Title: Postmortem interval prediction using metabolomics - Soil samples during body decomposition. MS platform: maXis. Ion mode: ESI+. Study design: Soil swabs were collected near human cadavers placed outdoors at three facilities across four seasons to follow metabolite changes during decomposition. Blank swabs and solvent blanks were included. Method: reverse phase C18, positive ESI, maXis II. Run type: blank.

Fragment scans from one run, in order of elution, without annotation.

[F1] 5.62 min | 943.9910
191.0637	5.4
236.8845	4.7
294.9933	8.5
339.1081	6.9
340.1856	9.9
342.9007	3.9
380.9366	8.9
418.7310	6.3
440.8820	3.7
477.0432	2.4
523.2415	4.6
548.8990	4.4
564.6668	5.0
629.0822	5.2
631.2480	3.3
644.2320	6.6
645.3886	2.3
664.3384	5.4
749.0461	6.3
783.9626	3.4
787.1083	2.4
943.9894	100.0

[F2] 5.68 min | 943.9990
233.0788	7.4
263.1898	10.8
290.7804	7.9
314.2617	2.9
337.1013	5.4
365.1514	7.8
545.0047	5.2
548.6936	2.4
621.0519	4.4
627.2213	4.3
647.8306	8.6
657.9730	3.2
660.3729	5.5
664.0507	4.6
689.8905	5.7
766.7354	6.5
893.9738	4.8
899.4354	4.3
943.9922	100.0

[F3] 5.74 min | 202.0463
82.9460	21.3
99.0430	15.4
156.1464	19.8
161.0065	9.5
161.0613	5.6
202.0459	100.0

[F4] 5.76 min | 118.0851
117.9740	20.0
118.0686	21.9
118.0876	100.0
118.1377	10.4

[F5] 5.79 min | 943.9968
216.8720	43.0
331.1066	61.1
365.1522	44.4
388.7641	41.7
409.0448	29.2
562.9870	25.0
581.2746	56.9
628.2800	22.2
628.9947	33.3
633.3582	100.0
652.8806	38.9
697.8114	40.3
725.4215	30.5
761.9827	25.0
817.0854	27.8
877.7824	77.7
877.9406	43.0

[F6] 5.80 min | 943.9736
221.0657	50.0
293.1869	48.7
314.7626	30.7
330.0618	100.0
383.2265	51.2
411.7082	39.7
518.6937	15.4
563.9240	57.7
601.3290	24.3
683.3036	67.9
797.2652	35.9
825.2880	41.0
906.7286	61.5

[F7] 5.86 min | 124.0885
97.0660	18.9
124.0863	100.0

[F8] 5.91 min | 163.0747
105.0284	100.0

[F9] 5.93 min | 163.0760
105.0297	11.1
163.0760	100.0

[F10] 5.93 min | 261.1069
260.2100	10.5
261.0220	3.5
261.0507	12.2
261.1050	100.0

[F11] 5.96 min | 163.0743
105.0379	11.2
163.0725	100.0

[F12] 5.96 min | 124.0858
123.0394	30.4
124.0384	16.2
124.0635	32.3
124.0850	100.0
